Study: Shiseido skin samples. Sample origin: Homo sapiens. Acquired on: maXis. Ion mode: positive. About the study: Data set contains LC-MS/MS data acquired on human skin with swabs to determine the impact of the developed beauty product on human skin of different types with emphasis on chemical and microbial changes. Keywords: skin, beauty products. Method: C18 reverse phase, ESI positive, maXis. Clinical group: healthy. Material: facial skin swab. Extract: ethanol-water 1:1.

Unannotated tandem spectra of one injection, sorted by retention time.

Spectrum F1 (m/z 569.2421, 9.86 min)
x=164.921 y=100
x=202.894 y=12
x=200.899 y=11
x=569.247 y=9
x=376.130 y=8
x=299.310 y=6
x=182.933 y=6
x=520.166 y=6
x=147.104 y=6
x=527.995 y=5
x=151.151 y=5
x=235.160 y=5
x=258.032 y=5
x=163.146 y=4
x=166.920 y=4
x=247.048 y=4

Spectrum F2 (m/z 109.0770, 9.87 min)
x=109.077 y=100
x=108.079 y=15

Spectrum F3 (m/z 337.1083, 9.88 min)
x=337.106 y=100
x=335.176 y=35
x=101.059 y=18
x=233.087 y=14
x=335.215 y=11
x=252.118 y=5

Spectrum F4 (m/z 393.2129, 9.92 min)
x=393.215 y=100
x=226.958 y=20
x=158.963 y=15
x=90.974 y=9
x=154.996 y=9
x=320.080 y=7
x=391.209 y=6
x=391.173 y=5
x=357.144 y=4
x=159.057 y=3

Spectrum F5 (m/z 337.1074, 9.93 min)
x=337.104 y=100
x=195.093 y=25
x=107.964 y=21
x=121.105 y=18
x=335.221 y=11
x=197.023 y=9

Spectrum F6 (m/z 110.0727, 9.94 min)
x=110.072 y=100
x=109.085 y=11

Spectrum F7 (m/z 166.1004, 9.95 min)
x=125.082 y=100
x=149.082 y=72
x=109.083 y=61
x=123.096 y=56
x=124.087 y=51
x=123.116 y=51
x=107.062 y=44
x=111.020 y=43
x=148.082 y=35

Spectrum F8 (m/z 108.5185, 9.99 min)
x=98.014 y=100
x=89.961 y=52
x=88.006 y=46
x=97.028 y=37
x=90.944 y=23
x=100.016 y=21
x=91.025 y=16
x=88.023 y=15
x=86.005 y=9
x=97.095 y=2

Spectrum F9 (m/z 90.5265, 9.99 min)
x=88.024 y=100
x=79.017 y=36
x=88.052 y=11
x=78.974 y=7
x=88.118 y=7
x=87.992 y=6

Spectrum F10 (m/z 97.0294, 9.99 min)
x=87.004 y=100
x=88.010 y=42

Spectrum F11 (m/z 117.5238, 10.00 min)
x=117.960 y=100
